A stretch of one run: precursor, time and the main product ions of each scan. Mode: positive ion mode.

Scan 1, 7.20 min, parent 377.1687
110.073 4
145.079 2
162.104 4
169.078 2
170.072 7
172.088 65
173.088 8
175.104 2
184.083 2
190.098 3
191.096 2
198.066 24
199.143 2
200.069 2
200.083 3
214.122 3
216.076 24
217.078 4
223.155 2
230.111 2
232.103 2
235.120 3
243.087 100
244.089 20
359.136 6
360.130 2

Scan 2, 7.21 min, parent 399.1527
84.042 46
87.043 39
89.059 38
103.052 44
116.070 38
121.077 93
130.053 62
131.074 50
149.100 37
159.107 37
165.004 37
175.116 35
181.080 67
190.075 36
192.024 38
201.080 39
202.099 35
216.153 38
220.200 35
226.922 38
231.127 44
232.154 43
250.101 42
250.114 58
252.039 38
254.083 65
271.998 36
277.966 36
287.110 42
304.085 42
304.710 50
306.135 37
309.137 35
332.023 37
369.019 35
399.147 100

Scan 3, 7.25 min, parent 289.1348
128.062 5
129.071 11
130.050 8
130.063 11
143.072 9
143.105 6
144.079 7
146.060 5
152.060 5
154.068 12
155.070 10
156.074 7
156.083 13
157.086 5
167.077 13
168.070 5
168.081 39
168.102 6
169.087 15
170.097 61
171.097 8
180.082 16
180.100 5
181.084 6
182.095 8
188.072 8
210.086 6
212.073 5
216.102 100
216.125 12
225.103 9
226.089 9
243.109 5
272.093 23
272.135 6
273.097 6

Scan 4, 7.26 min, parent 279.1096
116.945 13
118.944 17
126.078 8
132.968 8
136.953 17
148.997 17
149.023 100
153.957 12
154.083 8
158.969 10
167.028 13
167.034 14
170.071 7
171.054 8
173.054 8
176.985 95
177.988 15
178.999 25
183.033 11
183.158 9
184.091 7
195.006 19
200.091 9
201.050 13
203.002 19
204.003 13
205.016 34
207.965 8
219.056 52
219.068 25
234.097 10
236.037 17
238.051 14
238.065 8
252.190 8
265.104 10

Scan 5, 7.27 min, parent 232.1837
78.032 6
84.081 7
91.025 6
91.052 5
115.054 10
117.071 10
119.094 7
122.037 5
127.057 6
129.070 15
129.092 5
130.078 5
131.088 9
131.126 6
145.104 5
157.067 6
157.081 5
157.106 5
158.071 27
158.098 8
165.061 5
172.089 5
173.096 100
173.117 20
174.102 13
175.082 7
176.060 5
178.125 5
187.082 7
197.112 5
207.923 5
214.116 5
220.884 6
221.130 5
222.078 5
229.100 5

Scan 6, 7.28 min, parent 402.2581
84.043 16
86.097 17
117.042 10
120.079 10
137.066 9
153.066 9
165.059 9
173.989 13
175.106 12
176.017 9
183.086 13
184.075 15
185.067 10
185.942 9
203.078 13
206.059 15
207.101 10
207.114 14
218.948 10
222.147 9
225.024 9
231.136 11
233.102 9
235.114 10
238.103 9
238.866 12
246.081 11
249.082 14
264.101 59
266.114 100
277.953 9
281.157 9
301.182 9
325.174 14
341.829 12
370.656 10

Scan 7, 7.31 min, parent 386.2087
84.044 3
92.048 3
93.058 4
94.064 13
104.051 3
119.063 4
120.071 4
122.078 2
130.049 5
134.070 7
135.080 12
135.105 2
147.076 4
166.068 2
167.076 2
182.085 5
183.091 6
193.077 4
208.089 2
210.086 3
210.103 17
211.111 2
213.101 10
213.123 3
222.100 5
239.108 3
240.113 100
241.119 20
241.134 5
245.103 4
247.116 3
256.132 6
265.127 6
340.166 3
356.170 5
368.166 8

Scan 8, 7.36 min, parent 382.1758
94.068 6
121.077 4
123.090 4
129.063 5
130.051 6
130.061 4
144.046 4
147.054 4
147.076 7
155.044 8
165.069 31
166.087 10
167.065 4
182.099 7
193.082 4
195.104 4
196.146 4
197.058 10
204.080 4
207.092 4
210.092 49
214.098 7
224.070 6
236.070 6
238.087 100
239.095 18
239.111 11
252.092 5
255.108 18
265.159 4
286.009 5
295.950 4
313.865 4
323.127 4
340.156 4
343.118 4

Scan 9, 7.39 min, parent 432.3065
89.064 8
102.092 9
114.055 5
130.050 8
133.088 60
143.026 4
152.115 5
177.112 46
178.119 7
187.088 10
211.029 5
214.114 5
221.144 6
247.033 5
277.101 7
282.064 5
283.169 11
289.905 5
299.124 5
327.035 5
327.051 5
327.194 11
333.235 5
346.669 6
351.242 5
363.059 5
371.233 5
372.226 5
386.213 8
393.655 5
397.164 5
410.199 5
415.254 100
415.298 8
415.310 6
416.256 22

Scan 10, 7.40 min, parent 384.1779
84.958 6
120.043 6
126.025 6
129.106 6
130.047 9
144.046 10
145.050 11
147.080 11
153.072 9
154.087 6
165.063 13
165.073 34
174.149 6
181.084 18
182.072 10
182.095 12
191.072 14
192.074 8
193.075 10
196.072 23
197.060 14
209.082 18
210.093 32
211.073 9
211.097 14
213.103 6
238.087 100
239.094 22
243.106 6
248.100 7
250.118 10
252.066 6
254.099 10
255.116 7
286.838 6
295.116 6

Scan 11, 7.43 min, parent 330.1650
94.072 27
95.058 13
106.065 30
108.043 45
109.051 45
110.032 14
110.102 18
120.047 15
138.128 15
139.101 17
143.974 15
149.073 96
149.085 33
149.098 17
152.128 17
164.017 14
166.953 14
168.062 15
180.055 22
181.067 22
187.126 16
207.074 27
208.104 25
214.058 17
226.098 100
243.107 22
245.115 16
247.171 14
262.903 22
269.088 14
271.200 14
289.132 14
298.116 21
302.155 16
309.207 20
327.211 17

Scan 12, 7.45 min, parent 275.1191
83.079 8
84.046 21
91.054 9
91.079 9
100.965 9
102.052 15
116.048 9
118.069 18
121.080 10
130.047 8
130.063 9
148.988 23
155.082 9
156.082 11
156.101 16
157.090 10
158.978 15
159.094 20
166.048 9
176.983 100
178.072 8
184.076 24
185.073 10
187.031 9
193.141 9
194.994 16
195.036 14
200.000 14
202.085 86
202.997 20
220.061 9
233.912 9
235.187 9
240.067 13
257.109 9
270.880 8

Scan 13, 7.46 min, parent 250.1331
105.033 20
105.068 40
107.062 27
107.953 20
108.088 20
115.056 20
118.062 24
119.099 28
125.003 23
147.045 22
147.949 20
149.918 23
150.971 24
151.076 38
151.086 100
155.095 25
166.087 24
167.006 28
167.973 22
169.004 26
176.068 21
178.988 21
179.074 20
184.064 23
186.935 24
193.099 59
204.072 23
205.136 33
205.924 25
206.058 27
230.046 26
231.075 37
232.076 50
237.112 29
242.083 34
248.165 25

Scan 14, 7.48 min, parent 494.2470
112.038 8
116.015 12
130.052 8
144.040 9
144.053 10
148.075 8
153.096 8
162.025 29
169.124 13
184.095 9
187.082 10
205.055 9
227.056 8
227.139 8
227.155 8
245.120 24
269.032 9
269.074 9
270.923 8
295.137 8
313.163 8
314.142 8
338.132 8
339.826 9
347.048 9
348.147 16
365.173 100
378.070 10
414.087 11
420.143 9
430.037 9
435.192 8
476.177 8
476.223 8
492.322 10
494.248 9

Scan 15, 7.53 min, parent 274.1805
86.062 15
87.042 16
87.059 12
91.054 16
98.973 18
114.052 93
114.066 36
114.969 15
118.947 16
120.062 12
130.048 35
130.065 29
130.108 14
131.053 13
134.954 16
135.945 16
142.072 20
148.085 19
158.976 36
159.070 32
159.096 18
160.060 100
161.066 17
164.069 14
174.989 25
176.983 67
195.138 14
203.005 28
208.135 15
210.150 13
213.096 14
222.893 18
226.104 14
231.945 13
238.980 15
250.944 13

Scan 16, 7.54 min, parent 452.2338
96.083 12
99.060 14
110.077 14
140.014 15
144.130 13
145.060 90
146.984 13
162.040 14
170.077 13
196.988 12
198.051 16
202.023 13
203.137 12
204.058 14
213.901 15
215.061 28
230.081 16
235.098 14
243.141 12
249.075 13
256.092 43
261.052 15
261.079 18
307.118 19
323.160 91
352.896 12
355.042 15
358.654 15
362.878 12
391.071 13
391.112 13
407.137 100
408.137 22
408.155 13
434.994 13
445.665 14

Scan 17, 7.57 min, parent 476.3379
83.083 5
95.086 5
133.088 9
175.161 6
177.111 15
196.073 5
197.133 6
218.079 5
221.140 9
251.131 5
276.958 5
280.988 5
302.080 5
305.140 5
327.197 14
346.153 5
351.115 5
353.218 5
363.652 6
367.979 5
371.143 5
371.236 7
375.081 5
399.018 6
401.015 5
414.108 5
418.193 5
432.288 5
448.177 6
453.530 7
458.148 5
459.283 100
459.338 5
459.394 5
460.327 5
461.250 5

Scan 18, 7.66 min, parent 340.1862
84.043 51
91.053 93
99.077 26
103.050 21
103.058 19
104.049 38
104.105 19
115.978 19
120.082 100
121.091 21
122.024 22
157.986 22
166.925 21
171.094 24
177.957 31
187.084 25
187.094 20
189.114 19
191.070 21
194.098 24
200.094 22
204.111 22
207.096 26
211.124 44
222.105 20
228.028 20
231.080 21
232.111 70
233.088 22
241.093 24
245.136 35
258.068 26
291.905 22
293.107 28
295.158 33
328.890 21

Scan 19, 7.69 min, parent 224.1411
79.055 6
80.058 6
90.051 5
91.054 54
93.070 40
94.071 9
103.054 9
103.064 5
104.047 5
105.044 5
106.040 4
116.060 5
118.064 6
119.055 11
119.086 4
121.064 41
121.082 5
122.075 6
123.064 4
133.958 5
134.093 5
135.047 5
136.051 7
137.064 4
149.021 5
149.049 7
151.003 5
165.055 100
166.062 6
169.040 4
178.119 5
182.961 5
184.072 6
196.075 6
219.059 5
222.108 5

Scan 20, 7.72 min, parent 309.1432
84.060 14
89.061 18
91.053 26
103.055 20
107.949 16
120.085 14
130.067 62
132.045 15
132.080 14
135.043 16
146.060 33
149.130 18
158.058 57
160.061 18
160.080 15
164.064 30
165.075 15
167.077 15
175.088 100
178.076 15
202.969 15
205.131 15
211.027 15
217.986 15
218.040 20
222.073 18
223.033 15
224.145 16
263.114 41
263.127 27
263.148 27
265.915 15
286.156 18
289.067 19
299.918 16
304.125 17

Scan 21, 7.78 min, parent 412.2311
104.102 22
104.111 14
120.080 29
127.075 15
130.057 14
135.084 17
137.149 16
157.102 14
163.081 17
176.940 17
182.084 14
184.073 100
193.103 15
204.102 17
222.102 24
226.895 14
226.982 14
228.098 18
229.102 22
239.150 23
242.848 14
255.042 19
271.082 16
292.877 15
293.954 14
296.088 24
300.075 14
301.176 16
341.679 15
347.194 14
349.691 15
355.076 15
369.108 17
394.194 17
395.190 15
410.174 15

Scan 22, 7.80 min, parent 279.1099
80.058 6
93.067 7
103.055 18
103.064 6
105.075 8
118.941 6
118.952 7
120.080 39
120.102 8
132.995 15
135.947 6
135.956 8
136.954 16
145.065 7
148.988 9
149.023 100
149.036 16
158.973 20
166.083 15
170.071 7
171.966 7
172.006 7
172.075 11
176.984 43
177.012 12
180.985 7
190.088 13
194.993 13
200.069 12
201.046 14
205.015 16
218.084 22
219.059 40
228.968 9
236.097 9
238.051 12

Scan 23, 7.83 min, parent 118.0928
82.005 78
92.943 44
105.041 68
105.052 100
110.033 37
114.060 88

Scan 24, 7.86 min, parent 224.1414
77.038 6
91.055 55
92.993 5
93.069 33
94.081 6
95.055 5
103.057 21
104.046 8
105.043 8
119.054 6
120.092 6
121.027 5
121.068 26
121.079 5
122.040 7
122.067 11
125.047 5
129.064 5
135.081 5
136.057 5
138.120 6
144.084 6
145.062 5
149.023 6
153.032 4
159.009 5
164.022 6
165.056 100
166.058 12
166.078 5
169.040 7
178.123 9
182.096 5
184.925 5
198.993 6
206.153 8

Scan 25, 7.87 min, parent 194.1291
77.038 14
84.968 13
89.043 16
91.054 10
94.929 10
95.049 14
97.064 13
100.074 15
100.969 11
105.049 16
105.066 28
106.072 30
107.049 100
107.997 4
118.067 24
120.080 13
122.063 11
133.058 13
135.044 82
135.113 16
136.047 10
136.075 6
136.085 39
138.070 13
146.061 12
150.092 14
152.028 11
153.057 13
155.918 5
158.976 13
159.803 5
175.999 8
188.950 12
194.133 40

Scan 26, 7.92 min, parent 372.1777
84.047 33
84.081 17
91.056 100
91.065 17
114.948 21
121.074 62
122.971 17
128.063 19
129.052 17
134.035 19
145.089 16
148.036 17
148.045 19
154.089 22
155.086 16
182.094 18
197.048 17
200.159 19
224.079 18
225.103 44
225.141 21
226.084 71
243.113 35
250.114 28
251.124 23
264.096 17
267.976 28
296.920 20
327.888 18
347.117 21
353.238 18
354.134 24
354.148 20
354.232 18
355.157 19
355.237 41

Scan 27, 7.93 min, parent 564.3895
84.045 21
125.013 28
131.074 20
133.085 61
183.115 37
205.134 23
207.067 22
207.136 25
211.083 21
214.118 21
221.142 47
225.129 27
240.100 22
245.088 21
250.118 21
265.163 34
277.055 20
309.180 21
311.146 25
320.129 21
329.148 20
346.977 21
354.223 20
355.097 23
365.233 22
377.969 21
395.738 23
407.209 20
421.122 21
430.050 22
490.930 21
506.159 25
519.218 23
547.328 100
547.353 35
548.333 96

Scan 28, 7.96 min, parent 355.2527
81.034 21
98.069 21
104.047 19
121.072 24
125.095 21
130.073 20
134.054 21
136.064 19
137.070 20
141.088 25
143.010 22
147.064 27
179.041 29
184.108 23
185.194 19
186.103 19
193.082 19
221.105 22
223.158 21
223.985 23
224.134 23
226.111 19
228.956 21
249.941 21
252.890 26
270.055 27
274.143 19
276.228 21
278.065 23
281.139 22
292.141 20
293.165 26
294.240 100
301.131 19
315.987 25
325.680 24

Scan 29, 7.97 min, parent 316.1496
84.043 11
84.081 10
108.034 12
111.051 14
118.063 30
120.084 12
122.058 10
130.066 36
137.013 17
142.067 29
144.090 11
146.061 28
151.958 11
162.101 13
167.042 11
169.066 12
176.045 11
178.119 11
181.102 12
184.085 11
188.069 100
201.123 15
202.953 10
205.100 22
215.096 14
227.040 15
230.990 10
233.093 10
234.999 11
239.086 12
248.284 11
268.154 11
270.122 27
273.897 17
281.083 11
312.108 11

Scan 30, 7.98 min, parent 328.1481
82.066 10
92.049 18
96.045 36
108.046 25
119.063 14
132.048 10
135.053 33
138.032 10
139.054 9
146.058 15
147.053 12
148.991 9
149.072 21
152.066 9
154.018 10
168.082 9
180.066 15
189.059 9
195.124 12
196.084 9
197.975 9
203.868 10
204.938 11
208.078 11
235.051 11
239.126 13
242.093 100
242.108 20
242.127 31
242.166 11
245.978 11
259.148 10
284.163 10
287.045 10
308.088 11
328.151 16
